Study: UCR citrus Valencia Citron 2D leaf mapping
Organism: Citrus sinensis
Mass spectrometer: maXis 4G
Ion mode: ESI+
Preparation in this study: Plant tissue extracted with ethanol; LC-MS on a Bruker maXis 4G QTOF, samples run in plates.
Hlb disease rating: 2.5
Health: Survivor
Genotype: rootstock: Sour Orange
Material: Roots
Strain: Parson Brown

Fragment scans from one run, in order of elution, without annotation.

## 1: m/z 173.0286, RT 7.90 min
ms2 = [
    (84.9595, 8),
    (113.0697, 7),
    (116.0013, 14),
    (121.9910, 6),
    (122.0173, 12),
    (130.0382, 10),
    (131.9993, 12),
    (142.9898, 14),
    (149.9402, 24),
    (149.9887, 7),
    (150.0118, 100),
    (151.9414, 15),
    (159.9821, 14),
    (161.9999, 8),
    (170.0406, 15)
]

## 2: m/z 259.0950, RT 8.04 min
ms2 = [
    (158.9689, 7),
    (176.9851, 7),
    (187.0681, 8),
    (189.0534, 17),
    (193.9542, 8),
    (200.0656, 8),
    (201.0508, 10),
    (203.9386, 9),
    (205.0501, 17),
    (213.0570, 9),
    (218.8976, 9),
    (229.0466, 30),
    (230.0463, 8),
    (231.0656, 13),
    (234.9352, 8),
    (237.0255, 8),
    (244.0738, 20),
    (246.9361, 13),
    (248.9526, 11),
    (252.9475, 43),
    (257.2937, 12),
    (259.0916, 100)
]

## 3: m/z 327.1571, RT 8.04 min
ms2 = [
    (98.9834, 9),
    (159.0806, 10),
    (165.0657, 9),
    (178.0495, 13),
    (183.0791, 9),
    (191.0501, 10),
    (201.0704, 8),
    (203.0300, 9),
    (228.0711, 13),
    (242.8437, 10),
    (259.0985, 14),
    (265.2437, 8),
    (270.9174, 12),
    (276.9265, 10),
    (285.1093, 13),
    (292.9260, 8),
    (294.1557, 10),
    (297.1119, 10),
    (297.9039, 12),
    (307.0773, 12),
    (312.8546, 13),
    (327.1612, 100)
]

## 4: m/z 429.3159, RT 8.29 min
ms2 = [
    (91.0400, 7),
    (148.9800, 7),
    (154.9296, 8),
    (257.0655, 7),
    (282.8899, 6),
    (316.8356, 6),
    (317.1582, 10),
    (317.1779, 9),
    (328.3725, 11),
    (329.8960, 10),
    (335.1915, 15),
    (349.4278, 8),
    (349.9017, 7),
    (353.3758, 9),
    (369.8534, 6),
    (390.9482, 11),
    (392.9114, 9),
    (398.8672, 14),
    (406.8647, 7),
    (407.8535, 10),
    (427.1892, 9),
    (429.3203, 100)
]

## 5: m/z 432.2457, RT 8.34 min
ms2 = [
    (158.9796, 12),
    (230.1122, 9),
    (247.0852, 13),
    (280.1055, 10),
    (287.1327, 9),
    (289.1082, 9),
    (297.0506, 9),
    (300.8780, 10),
    (325.1401, 9),
    (326.9638, 10),
    (331.1537, 12),
    (335.1796, 11),
    (338.8768, 9),
    (362.2463, 10),
    (370.3484, 11),
    (371.3241, 9),
    (381.8460, 9),
    (385.1862, 11),
    (387.1917, 9),
    (387.8982, 9),
    (400.9362, 15),
    (432.2460, 100)
]

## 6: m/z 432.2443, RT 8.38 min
ms2 = [
    (109.0869, 12),
    (146.0480, 12),
    (201.0773, 14),
    (247.0913, 12),
    (298.0982, 16),
    (317.1834, 13),
    (335.1919, 13),
    (336.1929, 13),
    (337.9100, 14),
    (349.1668, 15),
    (367.1813, 29),
    (369.3842, 12),
    (370.2779, 12),
    (371.2129, 16),
    (374.8488, 14),
    (379.8624, 12),
    (385.1864, 42),
    (386.8791, 13),
    (405.3315, 13),
    (410.3053, 12),
    (421.7485, 15),
    (432.2433, 100)
]

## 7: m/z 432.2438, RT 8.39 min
ms2 = [
    (201.0065, 6),
    (229.0685, 8),
    (243.0847, 11),
    (248.0040, 6),
    (269.1071, 6),
    (287.1166, 8),
    (290.1189, 6),
    (290.8800, 6),
    (293.1331, 10),
    (341.9449, 6),
    (351.8611, 5),
    (367.1719, 16),
    (375.1891, 6),
    (378.0041, 7),
    (385.1872, 15),
    (386.9622, 6),
    (388.4118, 6),
    (390.3567, 6),
    (396.0243, 6),
    (420.3763, 8),
    (423.7331, 5),
    (432.2445, 100)
]

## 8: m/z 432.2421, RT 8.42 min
ms2 = [
    (78.9830, 12),
    (167.0299, 11),
    (247.0879, 18),
    (262.9176, 11),
    (270.0827, 10),
    (287.1143, 13),
    (322.8578, 11),
    (331.2340, 11),
    (337.1958, 11),
    (349.1714, 10),
    (353.8536, 13),
    (364.8289, 10),
    (367.1898, 16),
    (385.1832, 36),
    (386.8853, 11),
    (408.2088, 13),
    (420.9482, 11),
    (422.6878, 13),
    (429.3187, 14),
    (429.8812, 14),
    (430.3125, 40),
    (432.2403, 100)
]

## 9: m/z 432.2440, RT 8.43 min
ms2 = [
    (87.0425, 8),
    (90.9716, 10),
    (133.0998, 11),
    (211.0616, 7),
    (241.9142, 13),
    (258.9165, 8),
    (311.0704, 10),
    (328.3655, 10),
    (350.1711, 11),
    (367.1770, 11),
    (371.3242, 10),
    (371.8953, 9),
    (372.8336, 8),
    (375.1330, 8),
    (385.1958, 15),
    (387.8382, 7),
    (413.4938, 12),
    (423.2300, 10),
    (423.3307, 7),
    (429.3232, 53),
    (430.3256, 65),
    (432.2461, 100)
]

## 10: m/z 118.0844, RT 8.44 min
ms2 = [
    (103.9963, 8),
    (118.0850, 100)
]

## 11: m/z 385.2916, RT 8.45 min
ms2 = [
    (171.0235, 7),
    (230.9302, 6),
    (254.0007, 6),
    (273.1175, 8),
    (294.1266, 6),
    (296.8902, 6),
    (301.7616, 5),
    (311.2490, 7),
    (320.0246, 5),
    (330.3925, 8),
    (342.0812, 5),
    (342.9905, 8),
    (348.2775, 6),
    (348.3822, 7),
    (350.8613, 9),
    (355.0915, 5),
    (360.8795, 6),
    (369.3711, 5),
    (374.3647, 5),
    (378.9603, 5),
    (379.0591, 5),
    (385.2912, 100)
]

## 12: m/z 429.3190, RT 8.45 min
ms2 = [
    (101.0665, 4),
    (180.9957, 4),
    (212.0956, 5),
    (251.1497, 5),
    (275.9691, 4),
    (281.9377, 4),
    (283.9009, 6),
    (292.8917, 5),
    (299.1190, 5),
    (302.9175, 5),
    (312.3557, 6),
    (317.1720, 6),
    (345.8950, 5),
    (367.1821, 4),
    (367.8948, 5),
    (368.9062, 4),
    (373.8745, 4),
    (375.8089, 5),
    (397.0044, 7),
    (399.1974, 4),
    (405.2031, 4),
    (429.3209, 100)
]

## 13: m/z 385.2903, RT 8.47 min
ms2 = [
    (145.1011, 29),
    (217.0499, 5),
    (270.8853, 6),
    (279.2263, 6),
    (289.9052, 7),
    (292.8990, 7),
    (293.0904, 5),
    (306.8721, 6),
    (313.0740, 6),
    (317.8737, 7),
    (320.8348, 6),
    (327.2003, 6),
    (328.8757, 5),
    (345.2187, 5),
    (354.9081, 7),
    (356.0900, 7),
    (359.8674, 7),
    (361.9321, 6),
    (363.0345, 6),
    (379.0674, 7),
    (383.2650, 6),
    (385.2901, 100)
]

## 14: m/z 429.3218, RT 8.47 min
ms2 = [
    (130.0362, 8),
    (189.0452, 8),
    (198.0349, 6),
    (208.9549, 7),
    (229.0690, 8),
    (233.0877, 8),
    (291.1290, 6),
    (325.8573, 7),
    (329.8924, 6),
    (351.9258, 6),
    (356.8592, 6),
    (360.3735, 10),
    (360.8716, 8),
    (362.8891, 7),
    (376.8656, 7),
    (379.2083, 6),
    (384.0311, 9),
    (388.6680, 8),
    (389.8346, 6),
    (405.3445, 6),
    (406.8543, 8),
    (429.3202, 100)
]

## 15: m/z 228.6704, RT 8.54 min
ms2 = [
    (88.0536, 28),
    (145.0639, 32),
    (145.0990, 72),
    (154.1094, 100),
    (159.9670, 53),
    (169.0693, 38),
    (173.0573, 38),
    (175.0394, 50),
    (176.0435, 53),
    (184.8830, 31),
    (186.9819, 76),
    (187.0663, 31),
    (193.1222, 75),
    (197.0591, 38),
    (200.1364, 46),
    (204.9711, 34),
    (207.1384, 49),
    (208.0652, 47),
    (212.0802, 32),
    (214.0604, 41),
    (222.1444, 63),
    (227.1512, 31)
]

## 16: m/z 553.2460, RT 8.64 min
ms2 = [
    (312.8548, 3),
    (381.8141, 4),
    (423.1953, 4),
    (424.1735, 5),
    (424.9030, 3),
    (431.8439, 3),
    (435.2186, 4),
    (437.1630, 4),
    (437.1974, 6),
    (451.2110, 3),
    (453.7762, 3),
    (463.2604, 5),
    (465.1925, 13),
    (485.4453, 3),
    (488.4558, 3),
    (497.1968, 3),
    (499.7972, 3),
    (505.9763, 4),
    (524.4807, 3),
    (525.2474, 11),
    (526.2498, 6),
    (553.2422, 100)
]

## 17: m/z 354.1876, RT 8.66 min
ms2 = [
    (91.0389, 20),
    (95.0829, 20),
    (99.9861, 12),
    (224.0823, 16),
    (229.0741, 12),
    (247.0372, 11),
    (247.0856, 79),
    (270.9405, 20),
    (272.9014, 11),
    (281.8927, 10),
    (284.9816, 10),
    (288.9213, 19),
    (290.8624, 12),
    (292.8102, 12),
    (295.1183, 12),
    (301.9183, 14),
    (305.1096, 14),
    (325.9113, 14),
    (333.8678, 12),
    (341.1107, 18),
    (342.1240, 13),
    (354.1920, 100)
]

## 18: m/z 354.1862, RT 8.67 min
ms2 = [
    (83.0841, 15),
    (109.1054, 9),
    (127.0216, 8),
    (175.0417, 8),
    (188.9129, 11),
    (222.9089, 9),
    (229.0743, 23),
    (235.1282, 9),
    (238.8591, 8),
    (247.0840, 27),
    (302.9103, 9),
    (306.0000, 9),
    (310.7954, 14),
    (310.8916, 9),
    (312.3852, 8),
    (320.9461, 9),
    (326.9137, 16),
    (329.8869, 8),
    (330.3712, 8),
    (343.0633, 9),
    (352.2106, 8),
    (354.1867, 100)
]

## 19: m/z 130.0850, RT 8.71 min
ms2 = [
    (88.0092, 9),
    (99.0010, 5),
    (106.9882, 12),
    (119.0154, 12),
    (126.9963, 11),
    (130.0869, 100)
]

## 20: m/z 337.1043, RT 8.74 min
ms2 = [
    (81.0671, 12),
    (137.1322, 16),
    (187.1492, 10),
    (238.2299, 15),
    (253.1317, 8),
    (260.8868, 13),
    (270.8969, 10),
    (276.9049, 9),
    (280.1218, 9),
    (280.9144, 12),
    (295.2177, 13),
    (303.9041, 15),
    (308.9009, 17),
    (310.9137, 8),
    (314.0705, 11),
    (318.9148, 10),
    (319.2932, 11),
    (320.9087, 12),
    (322.0305, 14),
    (326.1733, 17),
    (327.9204, 9),
    (337.1046, 100)
]

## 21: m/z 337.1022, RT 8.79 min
ms2 = [
    (129.0707, 7),
    (213.0447, 9),
    (244.1041, 8),
    (248.9638, 9),
    (259.0927, 9),
    (276.9349, 14),
    (278.8902, 6),
    (287.0913, 7),
    (290.8862, 9),
    (291.2039, 6),
    (308.9062, 8),
    (310.8958, 11),
    (314.0172, 6),
    (314.1739, 8),
    (314.9798, 7),
    (319.9464, 6),
    (322.8804, 6),
    (323.8692, 8),
    (324.1647, 8),
    (325.1100, 9),
    (330.0768, 8),
    (337.1016, 100)
]

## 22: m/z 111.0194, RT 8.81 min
ms2 = [
    (87.0063, 48),
    (88.0033, 39),
    (88.0231, 20),
    (89.0024, 21),
    (96.0121, 36),
    (97.0075, 92),
    (99.9508, 23),
    (106.0146, 100),
    (108.9404, 17),
    (111.0190, 56)
]

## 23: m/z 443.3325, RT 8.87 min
ms2 = [
    (93.0674, 3),
    (131.0890, 2),
    (154.1330, 3),
    (189.1231, 3),
    (261.1261, 2),
    (262.8903, 3),
    (286.0707, 2),
    (333.8318, 2),
    (339.2860, 3),
    (360.2001, 3),
    (360.9236, 2),
    (365.9169, 5),
    (375.1957, 2),
    (392.3639, 2),
    (399.8715, 2),
    (403.1309, 5),
    (403.1802, 10),
    (406.9833, 3),
    (407.8882, 3),
    (421.2982, 3),
    (427.0943, 3),
    (443.3327, 100)
]

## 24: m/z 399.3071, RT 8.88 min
ms2 = [
    (115.0051, 10),
    (117.9931, 6),
    (259.8731, 7),
    (279.0756, 6),
    (285.8204, 8),
    (290.9090, 11),
    (291.8882, 7),
    (292.8192, 8),
    (322.3571, 10),
    (330.8849, 7),
    (337.1599, 9),
    (337.1945, 8),
    (338.8260, 6),
    (348.3966, 7),
    (354.2124, 14),
    (360.1658, 6),
    (361.0920, 13),
    (362.2781, 8),
    (367.8611, 18),
    (368.8745, 8),
    (387.1293, 9),
    (399.3073, 100)
]

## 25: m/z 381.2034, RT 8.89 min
ms2 = [
    (97.1172, 9),
    (208.0788, 7),
    (225.0832, 7),
    (241.0557, 7),
    (241.0843, 12),
    (251.8897, 8),
    (255.0941, 6),
    (269.0955, 6),
    (273.8812, 6),
    (281.1533, 6),
    (281.8942, 8),
    (283.0370, 6),
    (283.0943, 15),
    (284.8610, 6),
    (291.1081, 9),
    (303.8767, 8),
    (314.8759, 7),
    (328.8836, 7),
    (339.1580, 11),
    (341.8944, 9),
    (365.3930, 6),
    (381.2083, 100)
]

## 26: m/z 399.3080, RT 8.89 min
ms2 = [
    (144.0538, 6),
    (240.9262, 6),
    (262.9230, 10),
    (265.9268, 10),
    (281.8905, 8),
    (283.8930, 6),
    (292.9019, 8),
    (295.0630, 7),
    (297.8956, 6),
    (310.1151, 9),
    (320.8800, 9),
    (329.8807, 7),
    (339.8915, 8),
    (344.9930, 10),
    (346.3775, 9),
    (353.9033, 9),
    (377.3748, 9),
    (379.4294, 8),
    (387.1139, 12),
    (392.9330, 7),
    (397.3354, 6),
    (399.3070, 100)
]

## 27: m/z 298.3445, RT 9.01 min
ms2 = [
    (97.0838, 9),
    (109.1062, 12),
    (121.1010, 9),
    (123.1186, 10),
    (191.0247, 12),
    (191.1664, 11),
    (214.9171, 15),
    (229.0373, 7),
    (230.9306, 13),
    (232.1090, 8),
    (235.0073, 8),
    (250.9369, 13),
    (256.2608, 6),
    (270.9065, 13),
    (273.9156, 9),
    (275.8880, 11),
    (285.0490, 12),
    (290.9721, 7),
    (291.9053, 7),
    (295.8911, 12),
    (296.2969, 16),
    (298.3479, 100)
]

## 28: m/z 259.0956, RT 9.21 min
ms2 = [
    (82.9449, 4),
    (125.0517, 7),
    (128.0610, 4),
    (136.9245, 6),
    (146.0428, 4),
    (201.0554, 11),
    (202.0631, 4),
    (205.0488, 4),
    (216.8387, 4),
    (218.0110, 5),
    (227.0636, 9),
    (229.0465, 12),
    (230.0432, 5),
    (231.9117, 9),
    (234.9361, 9),
    (235.0809, 4),
    (248.9453, 5),
    (252.9479, 28),
    (253.9502, 10),
    (254.1088, 6),
    (254.9621, 5),
    (259.0978, 100)
]

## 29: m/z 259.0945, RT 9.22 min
ms2 = [
    (85.0645, 5),
    (130.0611, 6),
    (161.9987, 7),
    (189.0511, 8),
    (208.9253, 8),
    (216.9348, 6),
    (217.0543, 12),
    (227.0701, 13),
    (229.0455, 17),
    (230.1608, 7),
    (230.9411, 6),
    (231.0487, 5),
    (234.9362, 17),
    (236.9331, 6),
    (240.9946, 6),
    (241.1013, 6),
    (244.1586, 6),
    (244.9252, 5),
    (252.9474, 16),
    (254.0912, 6),
    (254.9301, 5),
    (259.0977, 100)
]

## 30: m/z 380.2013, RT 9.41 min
ms2 = [
    (128.0603, 8),
    (185.0481, 13),
    (270.9145, 10),
    (272.8851, 16),
    (281.1006, 23),
    (290.8950, 11),
    (292.9042, 9),
    (299.1138, 32),
    (300.1122, 21),
    (301.1246, 8),
    (308.8972, 8),
    (317.1814, 9),
    (332.4030, 8),
    (332.8902, 9),
    (334.2081, 8),
    (335.1906, 31),
    (346.3611, 8),
    (369.8757, 10),
    (370.0584, 9),
    (376.3738, 8),
    (377.6947, 10),
    (380.2006, 100)
]

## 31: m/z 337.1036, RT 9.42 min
ms2 = [
    (177.0030, 8),
    (182.8837, 8),
    (217.8954, 13),
    (254.8724, 7),
    (260.9061, 9),
    (267.8611, 12),
    (279.1490, 10),
    (280.8528, 16),
    (284.9258, 17),
    (290.8747, 9),
    (295.8351, 13),
    (299.9108, 16),
    (304.9145, 9),
    (306.0168, 6),
    (308.8941, 14),
    (312.9282, 9),
    (313.1364, 7),
    (337.1021, 100)
]

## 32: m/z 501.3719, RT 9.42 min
ms2 = [
    (126.0645, 5),
    (140.9702, 5),
    (168.8223, 5),
    (203.9718, 6),
    (224.1064, 4),
    (238.8630, 4),
    (269.9142, 5),
    (312.9891, 5),
    (318.1013, 4),
    (327.8619, 5),
    (360.2813, 5),
    (389.1254, 4),
    (430.1696, 4),
    (432.4549, 5),
    (434.8563, 7),
    (451.8284, 4),
    (451.8723, 5),
    (458.2839, 8),
    (469.8185, 7),
    (471.2917, 4),
    (489.8798, 5),
    (501.3744, 100)
]

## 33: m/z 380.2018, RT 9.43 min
ms2 = [
    (85.0299, 9),
    (91.0401, 8),
    (97.0302, 14),
    (161.1347, 10),
    (171.0312, 8),
    (178.0755, 8),
    (215.0710, 9),
    (217.0744, 10),
    (219.1041, 9),
    (290.8891, 7),
    (299.1135, 41),
    (318.1814, 10),
    (331.8875, 7),
    (332.1189, 7),
    (332.8640, 7),
    (335.2630, 12),
    (335.8681, 8),
    (336.8808, 7),
    (349.8600, 8),
    (356.8545, 11),
    (359.1931, 10),
    (380.2020, 100)
]

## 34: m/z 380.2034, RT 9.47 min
ms2 = [
    (85.0266, 10),
    (131.0108, 13),
    (185.0467, 9),
    (197.0479, 9),
    (202.1352, 14),
    (214.8468, 10),
    (226.0977, 14),
    (281.1158, 11),
    (288.9343, 19),
    (299.1213, 25),
    (300.1100, 12),
    (308.8552, 9),
    (308.9028, 20),
    (317.1739, 14),
    (330.9101, 10),
    (335.2546, 8),
    (336.8954, 12),
    (336.9863, 8),
    (343.2086, 13),
    (356.1144, 14),
    (369.8827, 15),
    (380.2025, 100)
]

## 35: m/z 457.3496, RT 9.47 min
ms2 = [
    (172.9512, 13),
    (189.1624, 12),
    (218.9217, 10),
    (231.0089, 10),
    (269.9635, 11),
    (311.8727, 15),
    (322.9057, 13),
    (327.3462, 11),
    (335.8881, 14),
    (347.4021, 10),
    (357.8618, 10),
    (360.2050, 12),
    (377.8644, 14),
    (379.8578, 17),
    (386.8484, 13),
    (396.7243, 11),
    (421.3529, 16),
    (428.3748, 11),
    (430.1722, 13),
    (439.3608, 29),
    (450.7574, 10),
    (457.3551, 100)
]

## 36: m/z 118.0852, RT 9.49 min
ms2 = [
    (99.9469, 6),
    (118.0863, 100)
]

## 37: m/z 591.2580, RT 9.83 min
ms2 = [
    (325.8102, 2),
    (337.8244, 2),
    (430.2243, 2),
    (431.2309, 2),
    (448.0801, 1),
    (459.2271, 3),
    (460.0858, 2),
    (461.2314, 2),
    (471.2166, 1),
    (473.2343, 5),
    (474.2356, 2),
    (486.2431, 2),
    (487.2500, 13),
    (488.2472, 3),
    (501.2270, 3),
    (503.2408, 2),
    (510.7166, 1),
    (531.2379, 7),
    (532.2443, 6),
    (533.2462, 2),
    (589.2501, 3),
    (591.2587, 100)
]

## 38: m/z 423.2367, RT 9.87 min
ms2 = [
    (157.0809, 9),
    (168.0682, 9),
    (181.0038, 12),
    (225.0360, 9),
    (255.0884, 24),
    (267.1121, 9),
    (269.1039, 14),
    (285.0968, 15),
    (287.1189, 21),
    (288.1132, 12),
    (294.3542, 9),
    (335.1857, 17),
    (345.2010, 9),
    (356.0009, 9),
    (363.1371, 10),
    (374.1995, 23),
    (375.1952, 12),
    (382.2017, 24),
    (382.6721, 11),
    (390.9468, 12),
    (421.2247, 10),
    (423.2400, 100)
]

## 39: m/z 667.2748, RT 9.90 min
ms2 = [
    (338.0609, 8),
    (381.2016, 9),
    (417.2453, 8),
    (421.1898, 8),
    (424.1223, 7),
    (435.2461, 7),
    (439.8333, 7),
    (465.7809, 7),
    (479.2035, 16),
    (493.2145, 11),
    (507.4092, 15),
    (517.2236, 14),
    (546.7767, 8),
    (563.2659, 10),
    (564.1339, 9),
    (580.2693, 20),
    (625.3727, 7),
    (649.1970, 13),
    (649.2695, 28),
    (650.2588, 12),
    (652.2651, 10),
    (667.2778, 100)
]

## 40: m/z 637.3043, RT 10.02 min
ms2 = [
    (141.0481, 7),
    (147.1152, 8),
    (171.9354, 6),
    (242.2049, 6),
    (300.0945, 6),
    (300.8060, 5),
    (337.0130, 19),
    (343.0814, 6),
    (353.7152, 7),
    (370.8301, 5),
    (393.0816, 13),
    (458.5192, 6),
    (524.6854, 7),
    (524.9594, 7),
    (526.2021, 6),
    (580.0406, 7),
    (580.5909, 7),
    (581.2433, 45),
    (582.2455, 17),
    (582.7891, 7),
    (635.0583, 6),
    (637.3077, 100)
]

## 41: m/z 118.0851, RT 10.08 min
ms2 = [
    (107.0157, 6),
    (118.0853, 100)
]

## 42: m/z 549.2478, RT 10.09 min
ms2 = [
    (211.1617, 4),
    (314.0877, 5),
    (331.2078, 6),
    (391.1862, 5),
    (392.1940, 4),
    (407.2166, 4),
    (421.2293, 7),
    (433.1925, 9),
    (453.9569, 4),
    (461.1935, 14),
    (475.2108, 3),
    (476.2196, 17),
    (477.2302, 5),
    (478.2293, 4),
    (488.2137, 4),
    (491.9995, 5),
    (503.2434, 11),
    (504.2558, 5),
    (515.6976, 3),
    (521.2567, 22),
    (522.2604, 8),
    (549.2474, 100)
]

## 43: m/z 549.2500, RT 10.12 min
ms2 = [
    (231.8041, 5),
    (270.9166, 3),
    (274.8611, 3),
    (333.0857, 3),
    (391.1890, 3),
    (405.2183, 6),
    (407.2130, 5),
    (420.2371, 4),
    (429.0031, 3),
    (433.2187, 5),
    (461.2001, 10),
    (476.2029, 7),
    (477.2219, 6),
    (477.3741, 4),
    (488.2034, 5),
    (503.2464, 18),
    (504.2491, 4),
    (516.8145, 4),
    (517.7844, 3),
    (521.2566, 15),
    (527.9873, 4),
    (549.2491, 100)
]

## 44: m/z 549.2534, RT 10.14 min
ms2 = [
    (143.0704, 6),
    (175.9820, 6),
    (193.1114, 7),
    (214.8586, 6),
    (237.1387, 8),
    (288.8401, 6),
    (300.1552, 7),
    (433.1942, 7),
    (435.2155, 6),
    (474.0876, 6),
    (474.2037, 9),
    (476.2316, 8),
    (477.2242, 8),
    (489.2424, 7),
    (502.2001, 6),
    (502.7617, 7),
    (506.7925, 8),
    (514.9551, 8),
    (521.2640, 13),
    (522.2508, 8),
    (539.8201, 7),
    (549.2482, 100)
]

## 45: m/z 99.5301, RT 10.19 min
ms2 = [
    (88.0036, 100),
    (88.8673, 97),
    (98.0076, 85)
]

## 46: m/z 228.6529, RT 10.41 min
ms2 = [
    (88.0720, 40),
    (111.1153, 44),
    (118.9682, 33),
    (142.9665, 44),
    (147.9503, 37),
    (153.0698, 29),
    (162.9778, 38),
    (163.9613, 30),
    (167.0239, 37),
    (175.0297, 29),
    (186.0588, 38),
    (188.0742, 37),
    (190.0426, 29),
    (191.1290, 33),
    (196.2372, 52),
    (197.0600, 33),
    (200.9680, 38),
    (201.0995, 44),
    (213.1145, 37),
    (214.0580, 37),
    (217.1481, 100),
    (227.0922, 48)
]

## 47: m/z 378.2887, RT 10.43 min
ms2 = [
    (81.0692, 3),
    (112.0249, 5),
    (121.0318, 5),
    (123.1139, 2),
    (131.0003, 4),
    (149.0126, 3),
    (167.0212, 3),
    (176.9766, 2),
    (223.0477, 4),
    (225.1421, 2),
    (245.1571, 2),
    (246.1631, 1),
    (267.2690, 5),
    (276.0410, 2),
    (323.2219, 3),
    (341.2329, 13),
    (341.3083, 15),
    (342.2403, 2),
    (359.2458, 14),
    (359.3150, 6),
    (360.3187, 2),
    (378.2894, 100)
]

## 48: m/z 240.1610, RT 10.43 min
ms2 = [
    (83.0856, 5),
    (85.1007, 12),
    (95.0883, 10),
    (109.0980, 4),
    (116.9852, 10),
    (123.1131, 8),
    (130.0214, 4),
    (131.0025, 39),
    (137.1318, 5),
    (149.0123, 58),
    (167.0233, 26),
    (171.0206, 5),
    (174.0935, 5),
    (185.0285, 9),
    (208.1425, 22),
    (210.9249, 4),
    (217.1457, 70),
    (218.1266, 7),
    (218.1467, 8),
    (220.2740, 4),
    (226.1491, 100),
    (228.1529, 4)
]

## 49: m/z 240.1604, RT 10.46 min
ms2 = [
    (90.9709, 11),
    (112.0274, 17),
    (113.1301, 10),
    (130.9999, 52),
    (135.9681, 12),
    (149.0111, 25),
    (167.0179, 20),
    (189.0605, 16),
    (192.9140, 12),
    (205.1558, 19),
    (207.9589, 16),
    (208.1394, 12),
    (213.1565, 11),
    (215.9298, 19),
    (217.1441, 63),
    (218.0455, 11),
    (219.7900, 17),
    (226.1045, 19),
    (226.1460, 100),
    (233.9391, 12),
    (234.7431, 13),
    (235.0302, 11)
]

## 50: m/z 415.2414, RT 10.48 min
ms2 = [
    (95.0480, 7),
    (117.0608, 9),
    (169.1261, 10),
    (177.0114, 7),
    (217.1556, 7),
    (227.0217, 7),
    (241.1964, 7),
    (246.0927, 10),
    (252.1573, 9),
    (259.2052, 21),
    (276.0916, 7),
    (276.1280, 8),
    (313.2380, 7),
    (332.6916, 8),
    (335.1894, 11),
    (351.1859, 13),
    (373.2097, 18),
    (406.1768, 8),
    (406.2333, 100),
    (406.7391, 48),
    (407.2357, 18),
    (415.2472, 9)
]

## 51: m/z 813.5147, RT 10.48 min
ms2 = [
    (131.0861, 3),
    (135.1129, 2),
    (172.1187, 3),
    (195.0075, 2),
    (308.8060, 2),
    (316.1858, 2),
    (317.0139, 2),
    (327.2175, 2),
    (336.2569, 3),
    (364.7602, 2),
    (413.2934, 2),
    (519.2950, 11),
    (520.2967, 3),
    (535.2983, 3),
    (536.2894, 4),
    (544.7358, 2),
    (581.2554, 2),
    (591.3170, 2),
    (611.4600, 2),
    (633.3450, 2),
    (680.8284, 2),
    (813.5151, 100)
]

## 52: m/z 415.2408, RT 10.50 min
ms2 = [
    (93.0662, 7),
    (105.0724, 5),
    (135.1179, 5),
    (158.9954, 5),
    (267.1259, 6),
    (276.1427, 9),
    (277.2163, 7),
    (293.0544, 6),
    (315.1584, 5),
    (317.1807, 16),
    (333.1734, 8),
    (335.1852, 17),
    (336.1910, 5),
    (351.1812, 7),
    (373.2154, 8),
    (389.8576, 5),
    (406.1785, 5),
    (406.2375, 100),
    (406.7395, 66),
    (407.2385, 7),
    (413.2866, 5),
    (415.2416, 9)
]

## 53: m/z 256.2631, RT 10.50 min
ms2 = [
    (85.0787, 9),
    (95.0580, 9),
    (128.9051, 4),
    (156.8950, 6),
    (183.9145, 6),
    (196.2014, 6),
    (201.0537, 11),
    (215.8936, 8),
    (230.0656, 7),
    (233.8940, 6),
    (234.8874, 9),
    (234.9461, 10),
    (238.2465, 4),
    (241.9467, 9),
    (256.2640, 100)
]

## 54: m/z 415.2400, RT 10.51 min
ms2 = [
    (109.1022, 10),
    (158.9924, 12),
    (205.0807, 8),
    (259.2072, 14),
    (276.1297, 8),
    (291.8363, 9),
    (293.1315, 8),
    (317.1393, 9),
    (317.1741, 13),
    (327.7700, 7),
    (333.1690, 13),
    (335.1888, 35),
    (336.1853, 8),
    (353.2050, 9),
    (373.2081, 9),
    (394.1821, 8),
    (406.1705, 7),
    (406.2399, 100),
    (406.7374, 68),
    (407.2152, 8),
    (407.2337, 10),
    (415.2384, 15)
]

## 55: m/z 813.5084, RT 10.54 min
ms2 = [
    (151.0689, 4),
    (155.1072, 4),
    (185.0266, 4),
    (213.0472, 5),
    (341.2607, 5),
    (431.2313, 5),
    (450.8073, 5),
    (453.0206, 6),
    (519.2947, 10),
    (529.2679, 4),
    (535.2552, 5),
    (536.2874, 4),
    (559.7517, 5),
    (587.7493, 4),
    (619.2586, 5),
    (648.4150, 5),
    (688.2228, 5),
    (688.9740, 4),
    (739.8451, 5),
    (748.8021, 5),
    (762.8969, 6),
    (813.5099, 100)
]

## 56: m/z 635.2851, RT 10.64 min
ms2 = [
    (224.1043, 5),
    (306.8418, 4),
    (445.2035, 9),
    (447.2168, 5),
    (451.4348, 4),
    (454.9606, 5),
    (459.2227, 4),
    (474.2032, 11),
    (475.2064, 9),
    (476.2190, 9),
    (487.2058, 4),
    (491.2149, 6),
    (531.2369, 4),
    (547.2149, 8),
    (547.2784, 10),
    (548.6885, 4),
    (551.2562, 4),
    (561.2527, 6),
    (575.2636, 62),
    (576.2709, 27),
    (577.2747, 7),
    (635.2847, 100)
]

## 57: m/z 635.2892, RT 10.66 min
ms2 = [
    (159.0304, 7),
    (210.1618, 8),
    (297.0246, 7),
    (393.1244, 9),
    (431.2940, 7),
    (446.1999, 9),
    (474.2045, 8),
    (475.2124, 11),
    (496.7461, 7),
    (522.7986, 7),
    (543.7315, 7),
    (547.2285, 10),
    (567.2941, 11),
    (575.2701, 38),
    (576.2705, 25),
    (576.4014, 7),
    (577.2576, 10),
    (588.7515, 7),
    (596.7377, 7),
    (632.8466, 11),
    (633.4761, 13),
    (635.2820, 100)
]

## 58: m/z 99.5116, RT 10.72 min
ms2 = [
    (87.9720, 62),
    (88.9992, 74),
    (97.0100, 100),
    (97.0276, 23)
]

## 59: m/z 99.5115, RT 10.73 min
ms2 = [
    (89.0001, 33),
    (97.0079, 100),
    (98.0067, 24)
]

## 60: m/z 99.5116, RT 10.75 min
ms2 = [
    (79.2550, 11),
    (90.5269, 20),
    (92.9489, 18),
    (97.0085, 100),
    (97.5109, 27),
    (99.5126, 91)
]
